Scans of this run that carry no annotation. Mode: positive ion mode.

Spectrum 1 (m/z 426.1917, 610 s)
424.324 / 1.00
356.112 / 0.69
268.181 / 0.30
261.197 / 0.24
186.103 / 0.21
424.399 / 0.19
259.201 / 0.18
357.116 / 0.18
188.153 / 0.16
314.073 / 0.16
316.070 / 0.16
205.120 / 0.15
191.105 / 0.15
237.100 / 0.14

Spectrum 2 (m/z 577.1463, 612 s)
410.161 / 1.00
187.111 / 0.30
411.163 / 0.28
243.173 / 0.24
354.098 / 0.15
412.160 / 0.10
382.166 / 0.09
215.179 / 0.07
577.144 / 0.07
229.160 / 0.05
261.130 / 0.04

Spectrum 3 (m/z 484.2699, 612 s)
484.270 / 1.00
316.083 / 0.91
191.145 / 0.63
428.210 / 0.41
317.087 / 0.30
260.020 / 0.18
482.471 / 0.10
429.218 / 0.09
223.139 / 0.08
311.306 / 0.07
192.145 / 0.07
281.156 / 0.07
482.370 / 0.06
318.046 / 0.06

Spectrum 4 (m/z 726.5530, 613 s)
336.144 / 1.00
554.406 / 0.86
452.338 / 0.85
290.139 / 0.84
340.211 / 0.55
228.084 / 0.50
666.526 / 0.49
200.092 / 0.46
442.279 / 0.41
318.136 / 0.36
312.219 / 0.36
358.225 / 0.35
341.213 / 0.35
182.082 / 0.33

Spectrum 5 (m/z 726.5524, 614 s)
340.212 / 1.00
554.403 / 0.66
290.137 / 0.64
666.528 / 0.62
228.090 / 0.60
470.347 / 0.55
336.148 / 0.53
452.333 / 0.46
512.363 / 0.42
294.207 / 0.40
246.149 / 0.39
239.093 / 0.35
442.279 / 0.33
182.082 / 0.31

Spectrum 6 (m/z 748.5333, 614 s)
748.534 / 1.00
688.509 / 0.52
689.516 / 0.21
554.401 / 0.13
605.553 / 0.12
636.409 / 0.11
666.526 / 0.11
667.533 / 0.07
228.082 / 0.07
340.211 / 0.06
575.501 / 0.06
604.545 / 0.06
534.345 / 0.06
606.553 / 0.05

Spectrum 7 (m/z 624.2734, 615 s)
568.208 / 1.00
624.266 / 0.83
569.221 / 0.33
361.132 / 0.23
193.048 / 0.16
305.073 / 0.11
512.143 / 0.11
622.025 / 0.10
417.203 / 0.08
345.165 / 0.08
570.227 / 0.08
313.270 / 0.08
192.113 / 0.07
229.086 / 0.07

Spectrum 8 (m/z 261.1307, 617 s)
184.101 / 1.00
186.077 / 0.62
259.112 / 0.44
173.107 / 0.33

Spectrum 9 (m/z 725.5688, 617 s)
560.263 / 1.00
294.133 / 0.59
561.268 / 0.40
248.129 / 0.15
312.141 / 0.14
266.141 / 0.11
295.137 / 0.10
562.266 / 0.10
356.111 / 0.09
276.125 / 0.08
308.155 / 0.07
239.087 / 0.06
220.135 / 0.06
723.480 / 0.05

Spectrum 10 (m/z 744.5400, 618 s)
744.538 / 1.00
742.531 / 0.19
308.147 / 0.09
632.412 / 0.07
253.108 / 0.05
741.500 / 0.04
603.527 / 0.04
605.541 / 0.04
630.400 / 0.04
520.279 / 0.04
631.396 / 0.04
684.520 / 0.03
636.406 / 0.03
604.534 / 0.03

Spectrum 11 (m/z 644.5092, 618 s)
213.075 / 1.00
211.059 / 0.14
214.079 / 0.10
195.066 / 0.08
253.072 / 0.08
185.080 / 0.07
235.058 / 0.05
535.326 / 0.04
229.073 / 0.04

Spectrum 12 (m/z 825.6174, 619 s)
334.165 / 1.00
352.175 / 0.75
306.168 / 0.22
335.170 / 0.17
316.153 / 0.14
353.180 / 0.14
332.150 / 0.13
288.158 / 0.11
350.157 / 0.06
770.555 / 0.06
317.159 / 0.05
270.148 / 0.05
307.172 / 0.05

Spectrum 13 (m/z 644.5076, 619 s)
213.076 / 1.00
193.049 / 0.18
195.065 / 0.15
535.333 / 0.12
211.061 / 0.10
214.080 / 0.09
215.044 / 0.06
423.196 / 0.05
294.132 / 0.04
207.064 / 0.04
235.057 / 0.04
253.065 / 0.04

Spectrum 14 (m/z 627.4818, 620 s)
213.075 / 1.00
193.048 / 0.35
214.077 / 0.19
195.067 / 0.16
193.123 / 0.12
265.189 / 0.07
325.210 / 0.07
211.059 / 0.07
337.229 / 0.07
484.368 / 0.06
355.063 / 0.06
384.121 / 0.05
296.233 / 0.05
377.176 / 0.05

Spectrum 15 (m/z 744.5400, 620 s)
744.536 / 1.00
742.514 / 0.13
308.149 / 0.11
251.093 / 0.09
684.516 / 0.09
666.524 / 0.07
685.518 / 0.06
632.412 / 0.05
269.098 / 0.05
603.531 / 0.05
688.517 / 0.05
223.094 / 0.04
309.148 / 0.04
682.492 / 0.03

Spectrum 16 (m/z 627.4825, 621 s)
213.076 / 1.00
195.063 / 0.40
193.048 / 0.25
211.060 / 0.23
214.079 / 0.14
194.050 / 0.13
193.117 / 0.07
189.091 / 0.06
231.086 / 0.06
177.051 / 0.06
297.127 / 0.06
327.085 / 0.06
565.399 / 0.05
439.209 / 0.05

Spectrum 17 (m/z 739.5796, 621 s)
308.150 / 1.00
290.135 / 0.16
309.152 / 0.15
262.145 / 0.11
306.132 / 0.11
216.138 / 0.10
288.126 / 0.10
251.093 / 0.09
234.145 / 0.08
244.139 / 0.07
272.126 / 0.07
291.144 / 0.07
280.150 / 0.06
205.087 / 0.04

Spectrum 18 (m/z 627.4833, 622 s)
213.077 / 1.00
193.049 / 0.44
195.065 / 0.43
211.060 / 0.21
214.078 / 0.17
212.068 / 0.12
194.056 / 0.11
323.216 / 0.10
277.183 / 0.08
587.362 / 0.07
186.087 / 0.07
175.015 / 0.06
209.081 / 0.06
221.043 / 0.05

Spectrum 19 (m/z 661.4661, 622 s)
661.461 / 1.00
477.316 / 0.19
297.208 / 0.13
549.334 / 0.08
489.321 / 0.07
391.260 / 0.07
262.146 / 0.07
551.359 / 0.06
507.354 / 0.06
298.208 / 0.06
308.150 / 0.06
603.460 / 0.06
303.230 / 0.05
447.332 / 0.05

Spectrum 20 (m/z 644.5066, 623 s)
211.059 / 1.00
535.324 / 0.32
193.051 / 0.28
587.428 / 0.24
475.302 / 0.22
213.075 / 0.21
474.300 / 0.14
212.062 / 0.09
391.282 / 0.09
536.332 / 0.08
363.180 / 0.08
423.198 / 0.06
323.188 / 0.05
277.174 / 0.05

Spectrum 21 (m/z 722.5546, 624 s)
308.150 / 1.00
250.144 / 0.32
244.133 / 0.32
290.138 / 0.27
309.159 / 0.25
262.140 / 0.24
251.089 / 0.22
326.166 / 0.20
263.145 / 0.19
719.527 / 0.12
216.135 / 0.10
280.152 / 0.10
294.131 / 0.09
234.156 / 0.09

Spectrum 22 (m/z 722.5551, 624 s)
308.149 / 1.00
262.145 / 0.36
290.140 / 0.31
251.093 / 0.30
280.152 / 0.26
309.152 / 0.26
244.135 / 0.25
288.123 / 0.20
340.212 / 0.17
234.148 / 0.15
719.529 / 0.13
452.338 / 0.12
269.103 / 0.11
263.139 / 0.11

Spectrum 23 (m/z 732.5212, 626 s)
345.178 / 1.00
173.133 / 0.70
327.232 / 0.62
255.210 / 0.43
174.139 / 0.31
593.377 / 0.26
317.184 / 0.22
279.142 / 0.22
318.171 / 0.20
477.321 / 0.17
607.395 / 0.16
594.370 / 0.15
429.285 / 0.13
177.089 / 0.13

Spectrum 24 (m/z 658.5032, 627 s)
658.500 / 1.00
656.486 / 0.47
546.379 / 0.18
544.364 / 0.17
545.366 / 0.06
547.381 / 0.06
225.079 / 0.05
434.250 / 0.04
548.387 / 0.04
432.233 / 0.04
226.080 / 0.02

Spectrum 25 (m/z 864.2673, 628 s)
355.070 / 1.00
237.079 / 0.43
359.029 / 0.38
299.061 / 0.33
429.087 / 0.30
356.071 / 0.30
357.067 / 0.20
371.101 / 0.19
341.020 / 0.13
430.089 / 0.12
281.050 / 0.11
285.011 / 0.11
238.080 / 0.11
360.025 / 0.09

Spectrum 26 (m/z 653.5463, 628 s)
264.124 / 1.00
262.107 / 0.77
544.366 / 0.27
280.117 / 0.26
282.132 / 0.24
192.137 / 0.23
220.097 / 0.21
236.129 / 0.17
265.124 / 0.16
190.123 / 0.13
216.103 / 0.09
545.369 / 0.09
263.112 / 0.09
234.110 / 0.08

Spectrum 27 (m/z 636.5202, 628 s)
264.122 / 1.00
262.106 / 1.00
220.096 / 0.48
236.129 / 0.38
192.139 / 0.36
327.079 / 0.31
453.219 / 0.31
216.102 / 0.30
280.116 / 0.29
190.123 / 0.28
282.132 / 0.25
218.120 / 0.15
579.360 / 0.14
190.085 / 0.12

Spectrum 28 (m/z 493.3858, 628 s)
381.262 / 1.00
493.388 / 0.88
382.269 / 0.28
269.134 / 0.26
223.131 / 0.05
270.142 / 0.04

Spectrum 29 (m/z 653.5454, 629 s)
264.123 / 1.00
262.107 / 0.42
265.126 / 0.24
282.133 / 0.22
280.117 / 0.19
544.359 / 0.19
220.098 / 0.19
192.137 / 0.15
263.110 / 0.14
190.123 / 0.13
218.117 / 0.09
236.127 / 0.08
432.236 / 0.05
221.101 / 0.05

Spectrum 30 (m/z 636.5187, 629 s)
264.123 / 1.00
262.108 / 0.60
220.098 / 0.45
192.137 / 0.41
236.128 / 0.25
190.122 / 0.23
280.120 / 0.22
453.221 / 0.21
327.079 / 0.16
263.114 / 0.13
265.122 / 0.11
218.116 / 0.10
193.083 / 0.10
237.135 / 0.09

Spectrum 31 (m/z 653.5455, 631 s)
264.123 / 1.00
282.132 / 0.26
192.138 / 0.19
265.125 / 0.15
236.126 / 0.10
190.122 / 0.09
262.107 / 0.06
218.114 / 0.05
193.142 / 0.05

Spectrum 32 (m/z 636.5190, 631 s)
264.123 / 1.00
453.218 / 0.41
265.126 / 0.26
218.116 / 0.20
192.139 / 0.20
282.134 / 0.19
579.357 / 0.19
327.076 / 0.16
236.126 / 0.13
254.133 / 0.09
238.141 / 0.08
328.083 / 0.07
454.219 / 0.06
237.134 / 0.06

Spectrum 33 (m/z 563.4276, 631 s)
563.423 / 1.00
282.275 / 0.46
516.354 / 0.26
452.297 / 0.20
449.292 / 0.20
221.113 / 0.19
465.343 / 0.17
561.329 / 0.16
384.260 / 0.15
240.162 / 0.15
280.227 / 0.15
177.117 / 0.15
451.305 / 0.14
324.283 / 0.14

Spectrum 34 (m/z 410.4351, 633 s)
284.293 / 1.00
285.300 / 0.21
327.340 / 0.14
326.341 / 0.13
408.429 / 0.10

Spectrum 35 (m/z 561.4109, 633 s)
449.288 / 1.00
561.414 / 0.85
337.159 / 0.26
450.297 / 0.18
382.272 / 0.08
282.289 / 0.08
559.379 / 0.07
339.154 / 0.07
465.343 / 0.07
428.345 / 0.06
295.212 / 0.06
203.124 / 0.05
337.202 / 0.05
477.048 / 0.05

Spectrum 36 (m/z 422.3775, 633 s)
422.379 / 1.00
336.268 / 0.11
337.269 / 0.07
256.260 / 0.04
322.254 / 0.04
323.259 / 0.03
312.331 / 0.03
270.278 / 0.03
217.949 / 0.03
315.785 / 0.03
350.277 / 0.03
385.272 / 0.03
407.380 / 0.03
351.290 / 0.02

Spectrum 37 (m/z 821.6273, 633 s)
345.217 / 1.00
649.478 / 0.57
346.224 / 0.56
389.212 / 0.50
305.149 / 0.45
317.193 / 0.32
477.298 / 0.27
762.591 / 0.27
388.249 / 0.26
435.285 / 0.23
371.203 / 0.22
323.150 / 0.22
277.155 / 0.22
343.203 / 0.20

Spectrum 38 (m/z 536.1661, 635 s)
299.062 / 1.00
281.052 / 0.42
344.982 / 0.30
415.035 / 0.19
300.065 / 0.19
282.279 / 0.19
326.967 / 0.16
341.012 / 0.16
283.045 / 0.14
359.028 / 0.13
221.083 / 0.10
361.021 / 0.09
346.976 / 0.09
345.969 / 0.07

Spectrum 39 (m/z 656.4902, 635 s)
656.487 / 1.00
546.373 / 0.22
264.123 / 0.20
282.134 / 0.19
544.356 / 0.15
209.116 / 0.10
192.135 / 0.06
223.064 / 0.06
653.666 / 0.06
239.112 / 0.05
262.112 / 0.05
488.384 / 0.05
209.082 / 0.05
227.084 / 0.05

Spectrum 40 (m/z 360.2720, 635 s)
360.272 / 1.00
307.150 / 0.05
341.179 / 0.03
271.249 / 0.03
358.305 / 0.02

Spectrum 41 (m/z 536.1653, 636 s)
299.061 / 1.00
281.051 / 0.33
344.976 / 0.26
300.062 / 0.24
301.058 / 0.15
359.027 / 0.13
326.966 / 0.13
282.278 / 0.12
225.042 / 0.10
345.973 / 0.10
415.034 / 0.09
223.062 / 0.07
207.032 / 0.06
361.024 / 0.06

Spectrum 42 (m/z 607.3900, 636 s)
495.265 / 1.00
439.203 / 0.42
383.145 / 0.19
551.335 / 0.17
496.262 / 0.15
389.250 / 0.08
282.280 / 0.08
497.269 / 0.07
362.349 / 0.06
423.402 / 0.06
440.205 / 0.05
257.234 / 0.05
343.352 / 0.05
252.198 / 0.05

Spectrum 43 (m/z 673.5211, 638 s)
337.235 / 1.00
177.089 / 0.86
193.120 / 0.49
265.179 / 0.43
497.379 / 0.29
178.091 / 0.18
338.236 / 0.18
425.324 / 0.13
266.179 / 0.07
498.382 / 0.07
194.124 / 0.05
353.268 / 0.05

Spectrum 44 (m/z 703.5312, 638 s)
337.236 / 1.00
265.178 / 0.90
594.406 / 0.44
193.119 / 0.32
177.087 / 0.24
436.263 / 0.17
603.553 / 0.16
492.987 / 0.15
550.407 / 0.14
492.324 / 0.13
362.192 / 0.12
335.131 / 0.12
498.385 / 0.11
359.026 / 0.11

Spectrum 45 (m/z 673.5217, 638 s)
177.088 / 1.00
337.234 / 0.93
265.177 / 0.59
193.119 / 0.43
497.385 / 0.27
338.237 / 0.16
425.322 / 0.13
353.263 / 0.09
355.241 / 0.08
281.202 / 0.08
670.500 / 0.07
194.120 / 0.06
498.386 / 0.06
179.102 / 0.06

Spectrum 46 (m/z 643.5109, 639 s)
337.234 / 1.00
177.089 / 0.81
193.119 / 0.73
497.378 / 0.46
338.237 / 0.21
498.384 / 0.11
178.090 / 0.09
339.241 / 0.07
265.177 / 0.06
194.126 / 0.05
353.278 / 0.05
499.384 / 0.04

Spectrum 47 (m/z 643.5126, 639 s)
337.233 / 1.00
193.119 / 0.85
177.088 / 0.76
497.380 / 0.46
338.237 / 0.13
353.263 / 0.12
194.122 / 0.09
498.384 / 0.09
178.090 / 0.07
265.179 / 0.07
355.244 / 0.06
249.145 / 0.05
209.147 / 0.04

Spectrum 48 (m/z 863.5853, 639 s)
863.583 / 1.00
861.565 / 0.20
237.081 / 0.12
860.611 / 0.11
312.118 / 0.10
804.571 / 0.10
859.625 / 0.08
311.109 / 0.08
803.559 / 0.07
385.181 / 0.05
293.111 / 0.05
602.423 / 0.05
691.443 / 0.05
292.204 / 0.05

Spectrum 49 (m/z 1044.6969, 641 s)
1044.700 / 1.00
877.724 / 0.29
878.728 / 0.17
1042.687 / 0.12
432.198 / 0.06
984.660 / 0.05
879.726 / 0.05
788.265 / 0.04
386.190 / 0.04
601.366 / 0.04
576.508 / 0.04
1041.753 / 0.04
332.227 / 0.03
368.208 / 0.03

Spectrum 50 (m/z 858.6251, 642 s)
311.114 / 1.00
293.103 / 0.42
312.122 / 0.21
367.174 / 0.19
309.094 / 0.17
856.580 / 0.17
283.107 / 0.17
293.170 / 0.15
856.746 / 0.15
855.758 / 0.14
385.180 / 0.13
339.182 / 0.11
599.512 / 0.10
798.592 / 0.10

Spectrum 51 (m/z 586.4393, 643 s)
474.310 / 1.00
475.318 / 0.51
418.249 / 0.35
530.376 / 0.29
531.381 / 0.16
419.256 / 0.08
362.184 / 0.08
586.437 / 0.06

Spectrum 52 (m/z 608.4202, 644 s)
608.427 / 1.00
509.464 / 0.11
495.263 / 0.10
322.171 / 0.09
556.574 / 0.08
475.319 / 0.07
324.287 / 0.07
593.377 / 0.06
606.414 / 0.06
310.309 / 0.06
306.289 / 0.05
553.295 / 0.04
555.597 / 0.04
415.035 / 0.03

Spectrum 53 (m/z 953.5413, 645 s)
563.227 / 1.00
619.290 / 0.71
731.412 / 0.35
675.357 / 0.34
564.229 / 0.32
676.354 / 0.29
620.291 / 0.25
406.186 / 0.20
732.415 / 0.18
415.181 / 0.14
565.236 / 0.13
566.224 / 0.06
711.283 / 0.06
767.346 / 0.06

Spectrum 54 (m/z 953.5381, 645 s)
563.225 / 1.00
675.354 / 0.63
619.289 / 0.61
564.230 / 0.36
620.292 / 0.32
731.410 / 0.28
676.359 / 0.25
732.417 / 0.17
711.276 / 0.11
415.175 / 0.08
565.235 / 0.08
677.348 / 0.07
471.227 / 0.06
674.950 / 0.06

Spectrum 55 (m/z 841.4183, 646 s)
619.284 / 1.00
563.228 / 0.76
711.280 / 0.31
675.359 / 0.31
564.216 / 0.31
219.181 / 0.21
565.223 / 0.19
415.173 / 0.16
205.126 / 0.12
327.100 / 0.12
620.309 / 0.12
267.120 / 0.11
335.106 / 0.11
565.273 / 0.11

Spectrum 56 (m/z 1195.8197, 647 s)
785.348 / 1.00
619.286 / 0.75
729.291 / 0.70
563.228 / 0.61
786.352 / 0.55
899.609 / 0.53
841.423 / 0.52
843.548 / 0.44
897.484 / 0.42
842.425 / 0.39
732.415 / 0.37
731.416 / 0.31
1195.823 / 0.27
675.342 / 0.25

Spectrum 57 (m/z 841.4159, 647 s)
619.290 / 1.00
563.226 / 0.67
564.236 / 0.66
620.294 / 0.59
565.236 / 0.29
675.339 / 0.28
415.170 / 0.19
711.294 / 0.17
762.608 / 0.16
267.121 / 0.12
567.340 / 0.10
761.616 / 0.10
435.273 / 0.10
513.271 / 0.09

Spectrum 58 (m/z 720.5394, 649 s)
720.536 / 1.00
608.417 / 0.52
564.430 / 0.28
452.308 / 0.16
609.419 / 0.15
496.290 / 0.12
278.139 / 0.11
548.385 / 0.11
565.419 / 0.09
660.509 / 0.07
436.272 / 0.07
453.301 / 0.07
549.394 / 0.07
497.294 / 0.06

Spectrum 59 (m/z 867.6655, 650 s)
362.159 / 1.00
380.170 / 0.44
436.233 / 0.29
363.161 / 0.25
344.146 / 0.18
381.177 / 0.17
360.142 / 0.12
316.160 / 0.10
863.592 / 0.10
334.163 / 0.09
437.239 / 0.09
290.171 / 0.08
364.169 / 0.06
810.610 / 0.06

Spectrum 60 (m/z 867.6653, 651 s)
362.161 / 1.00
380.170 / 0.55
363.164 / 0.21
290.176 / 0.15
436.235 / 0.14
360.142 / 0.13
316.163 / 0.11
378.161 / 0.10
381.176 / 0.09
812.589 / 0.09
270.147 / 0.08
318.175 / 0.07
298.145 / 0.06
864.579 / 0.06

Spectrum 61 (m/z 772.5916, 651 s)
267.086 / 1.00
285.098 / 0.79
265.071 / 0.75
221.079 / 0.67
249.072 / 0.34
283.087 / 0.19
770.558 / 0.14
247.063 / 0.14
341.165 / 0.14
268.088 / 0.13
266.074 / 0.12
503.320 / 0.11
239.098 / 0.08
223.092 / 0.08

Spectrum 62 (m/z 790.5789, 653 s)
790.575 / 1.00
376.174 / 0.16
506.302 / 0.16
618.438 / 0.13
351.219 / 0.11
678.461 / 0.09
563.477 / 0.09
348.172 / 0.09
288.155 / 0.08
787.612 / 0.08
331.183 / 0.08
306.225 / 0.08
534.977 / 0.08
278.151 / 0.07

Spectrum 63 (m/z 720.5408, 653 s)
720.541 / 1.00
608.414 / 0.60
496.290 / 0.19
609.417 / 0.18
548.392 / 0.15
610.418 / 0.08
436.271 / 0.08
497.292 / 0.07
278.142 / 0.06
324.141 / 0.06
549.390 / 0.05
452.297 / 0.04
564.428 / 0.03

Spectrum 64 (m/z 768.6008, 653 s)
480.333 / 1.00
350.193 / 0.56
424.269 / 0.46
368.210 / 0.32
265.069 / 0.26
527.411 / 0.22
267.084 / 0.19
425.264 / 0.19
481.336 / 0.16
526.415 / 0.16
249.079 / 0.15
442.277 / 0.14
256.079 / 0.14
554.412 / 0.14

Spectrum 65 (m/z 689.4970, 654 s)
689.494 / 1.00
577.366 / 0.19
578.375 / 0.06
357.081 / 0.03
579.385 / 0.03
479.174 / 0.03
223.060 / 0.02
244.138 / 0.02
527.460 / 0.02
225.155 / 0.02
575.514 / 0.02
575.406 / 0.02
465.253 / 0.02
251.122 / 0.02

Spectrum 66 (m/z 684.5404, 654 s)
239.055 / 1.00
221.045 / 0.66
240.056 / 0.26
253.104 / 0.17
193.050 / 0.15
209.084 / 0.13
299.070 / 0.13
257.065 / 0.12
223.056 / 0.11
295.117 / 0.10
296.114 / 0.10
326.968 / 0.10
195.066 / 0.10
222.046 / 0.09

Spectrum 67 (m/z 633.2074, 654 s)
466.221 / 1.00
396.145 / 0.40
354.100 / 0.35
410.161 / 0.27
633.211 / 0.19
468.230 / 0.18
340.082 / 0.18
629.747 / 0.16
397.143 / 0.16
260.164 / 0.16
229.157 / 0.15
265.192 / 0.13
215.184 / 0.12
246.150 / 0.12

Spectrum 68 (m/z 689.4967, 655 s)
689.496 / 1.00
577.373 / 0.28
578.376 / 0.08
465.242 / 0.05
579.388 / 0.04
239.061 / 0.03
687.443 / 0.03
466.251 / 0.02
221.048 / 0.02
257.064 / 0.02
253.105 / 0.02
456.373 / 0.02
240.060 / 0.02
336.143 / 0.02

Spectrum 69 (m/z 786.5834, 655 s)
786.579 / 1.00
784.570 / 0.19
675.454 / 0.10
674.469 / 0.09
233.081 / 0.09
424.266 / 0.09
376.174 / 0.08
348.179 / 0.07
369.230 / 0.06
394.198 / 0.06
280.102 / 0.05
351.216 / 0.05
395.191 / 0.05
340.256 / 0.05

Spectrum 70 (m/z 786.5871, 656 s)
786.587 / 1.00
784.569 / 0.21
674.451 / 0.18
376.184 / 0.12
675.469 / 0.12
279.086 / 0.11
506.304 / 0.06
424.275 / 0.06
235.096 / 0.06
348.187 / 0.05
337.151 / 0.05
619.448 / 0.04
410.230 / 0.04
275.100 / 0.04

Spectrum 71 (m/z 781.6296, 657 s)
336.142 / 1.00
290.137 / 0.55
246.150 / 0.28
316.120 / 0.27
318.132 / 0.26
337.145 / 0.24
244.132 / 0.22
274.138 / 0.18
354.152 / 0.11
272.119 / 0.09
260.120 / 0.09
279.090 / 0.08
355.073 / 0.08
291.143 / 0.08

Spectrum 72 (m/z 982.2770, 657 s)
429.090 / 1.00
355.068 / 0.98
299.062 / 0.57
415.041 / 0.44
341.019 / 0.39
281.050 / 0.34
430.094 / 0.33
504.108 / 0.33
431.090 / 0.31
356.063 / 0.31
357.072 / 0.30
239.095 / 0.27
416.034 / 0.24
225.046 / 0.23

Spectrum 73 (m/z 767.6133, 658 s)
278.137 / 1.00
322.128 / 0.78
424.265 / 0.38
294.131 / 0.29
276.120 / 0.28
480.329 / 0.26
323.133 / 0.22
304.116 / 0.19
350.197 / 0.16
442.277 / 0.15
232.129 / 0.15
378.185 / 0.15
244.134 / 0.15
250.148 / 0.13

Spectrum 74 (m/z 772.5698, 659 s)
772.570 / 1.00
335.221 / 0.59
391.281 / 0.30
424.266 / 0.12
355.062 / 0.07
248.131 / 0.07
392.287 / 0.06
442.287 / 0.06
222.160 / 0.06
200.076 / 0.06
575.417 / 0.06
333.163 / 0.05
519.363 / 0.05
313.273 / 0.05

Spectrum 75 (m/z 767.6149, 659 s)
278.137 / 1.00
322.128 / 0.61
424.267 / 0.28
290.138 / 0.26
294.133 / 0.22
276.125 / 0.20
304.117 / 0.17
250.154 / 0.16
334.207 / 0.15
232.135 / 0.15
262.150 / 0.14
246.147 / 0.14
335.217 / 0.13
312.147 / 0.13

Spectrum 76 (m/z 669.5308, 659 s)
241.071 / 1.00
221.043 / 0.54
197.081 / 0.49
223.058 / 0.46
195.063 / 0.45
213.076 / 0.17
647.751 / 0.15
365.242 / 0.15
382.239 / 0.15
314.236 / 0.15
169.047 / 0.14
666.551 / 0.13
233.226 / 0.12
332.238 / 0.12

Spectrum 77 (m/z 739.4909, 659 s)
739.490 / 1.00
391.259 / 0.12
521.393 / 0.08
392.260 / 0.04
410.272 / 0.04
409.273 / 0.04
522.393 / 0.03
279.131 / 0.02
552.371 / 0.02
736.604 / 0.02
683.698 / 0.02
494.402 / 0.02
367.230 / 0.02
298.146 / 0.02

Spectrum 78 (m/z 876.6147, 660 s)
876.614 / 1.00
575.499 / 0.33
873.622 / 0.23
816.585 / 0.23
576.498 / 0.21
621.479 / 0.19
599.493 / 0.17
872.615 / 0.15
597.487 / 0.14
318.172 / 0.10
600.506 / 0.10
334.146 / 0.09
873.547 / 0.09
577.501 / 0.09

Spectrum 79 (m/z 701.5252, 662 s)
215.055 / 1.00
271.110 / 0.88
191.145 / 0.67
325.208 / 0.43
519.390 / 0.40
309.088 / 0.40
643.493 / 0.35
323.192 / 0.33
355.085 / 0.32
226.170 / 0.30
226.048 / 0.29
223.081 / 0.27
326.228 / 0.27
305.180 / 0.25

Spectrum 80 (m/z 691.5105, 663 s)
691.510 / 1.00
689.495 / 0.89
577.370 / 0.28
579.387 / 0.14
578.377 / 0.10
465.243 / 0.05
580.391 / 0.04

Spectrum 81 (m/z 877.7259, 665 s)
877.731 / 1.00
491.352 / 0.15
503.309 / 0.15
873.573 / 0.15
320.202 / 0.13
332.139 / 0.13
875.586 / 0.13
372.143 / 0.12
361.153 / 0.12
575.494 / 0.12
378.228 / 0.11
603.546 / 0.11
874.616 / 0.11
875.671 / 0.11

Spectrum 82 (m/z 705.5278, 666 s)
705.529 / 1.00
279.199 / 0.30
645.499 / 0.28
271.107 / 0.26
374.222 / 0.24
337.171 / 0.21
435.306 / 0.18
191.140 / 0.18
357.069 / 0.17
325.203 / 0.17
701.521 / 0.17
209.119 / 0.17
537.346 / 0.15
350.164 / 0.15

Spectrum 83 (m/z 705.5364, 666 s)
705.528 / 1.00
645.508 / 0.22
593.391 / 0.21
279.199 / 0.17
435.290 / 0.14
462.277 / 0.14
322.160 / 0.14
290.177 / 0.14
233.135 / 0.14
649.468 / 0.13
702.677 / 0.12
282.059 / 0.12
588.480 / 0.12
703.499 / 0.12

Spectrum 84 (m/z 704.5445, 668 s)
434.288 / 1.00
322.163 / 0.89
286.143 / 0.77
304.154 / 0.68
350.158 / 0.58
462.287 / 0.53
704.546 / 0.40
245.117 / 0.26
463.301 / 0.17
645.497 / 0.17
435.299 / 0.16
190.121 / 0.15
388.285 / 0.15
323.170 / 0.14

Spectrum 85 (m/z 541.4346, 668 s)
541.433 / 1.00
401.279 / 0.70
261.124 / 0.22
402.281 / 0.14
281.299 / 0.08
406.173 / 0.08
299.283 / 0.07
539.466 / 0.06
280.115 / 0.06
262.125 / 0.06
181.154 / 0.05
385.314 / 0.05
306.283 / 0.05
362.331 / 0.05

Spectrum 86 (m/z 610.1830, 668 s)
239.095 / 1.00
355.070 / 0.85
299.062 / 0.58
221.084 / 0.51
285.008 / 0.41
356.068 / 0.33
281.051 / 0.30
267.000 / 0.30
418.997 / 0.22
300.073 / 0.22
357.070 / 0.22
373.076 / 0.16
268.979 / 0.15
326.971 / 0.15

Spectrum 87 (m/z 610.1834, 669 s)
355.069 / 1.00
299.061 / 0.48
285.009 / 0.42
239.095 / 0.38
356.072 / 0.35
266.999 / 0.20
221.085 / 0.19
418.996 / 0.18
281.051 / 0.17
357.065 / 0.17
400.986 / 0.16
300.062 / 0.13
415.036 / 0.13
286.011 / 0.12

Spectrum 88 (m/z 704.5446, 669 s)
286.143 / 1.00
322.165 / 0.98
434.289 / 0.77
304.154 / 0.68
350.159 / 0.62
435.293 / 0.41
462.282 / 0.40
704.546 / 0.34
546.410 / 0.33
190.125 / 0.27
245.119 / 0.21
463.290 / 0.19
287.146 / 0.15
416.278 / 0.15

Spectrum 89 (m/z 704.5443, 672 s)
350.159 / 1.00
322.163 / 0.97
286.144 / 0.71
304.153 / 0.61
434.290 / 0.60
462.285 / 0.54
245.117 / 0.18
323.170 / 0.17
463.286 / 0.17
480.296 / 0.17
704.537 / 0.16
435.290 / 0.15
351.162 / 0.14
305.157 / 0.13

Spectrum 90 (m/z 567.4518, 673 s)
231.078 / 1.00
310.312 / 0.61
175.021 / 0.26
175.994 / 0.18
249.082 / 0.18
311.322 / 0.17
282.281 / 0.16
339.250 / 0.15
176.013 / 0.14
395.973 / 0.13
427.181 / 0.13
565.285 / 0.13
430.372 / 0.12
281.292 / 0.12

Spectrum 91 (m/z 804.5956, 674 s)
804.593 / 1.00
495.398 / 0.20
744.581 / 0.13
450.320 / 0.12
312.247 / 0.12
369.191 / 0.11
802.401 / 0.11
488.325 / 0.10
311.267 / 0.10
722.568 / 0.10
617.510 / 0.09
641.337 / 0.09
735.660 / 0.09
203.109 / 0.09

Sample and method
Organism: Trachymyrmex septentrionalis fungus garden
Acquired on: maXis
Study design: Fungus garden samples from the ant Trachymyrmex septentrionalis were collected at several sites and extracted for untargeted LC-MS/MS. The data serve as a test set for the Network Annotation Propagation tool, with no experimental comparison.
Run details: material: fungus garden; method: C18 reversed phase, ESI, maXis Q-TOF; extract: dichloromethane/methanol
Data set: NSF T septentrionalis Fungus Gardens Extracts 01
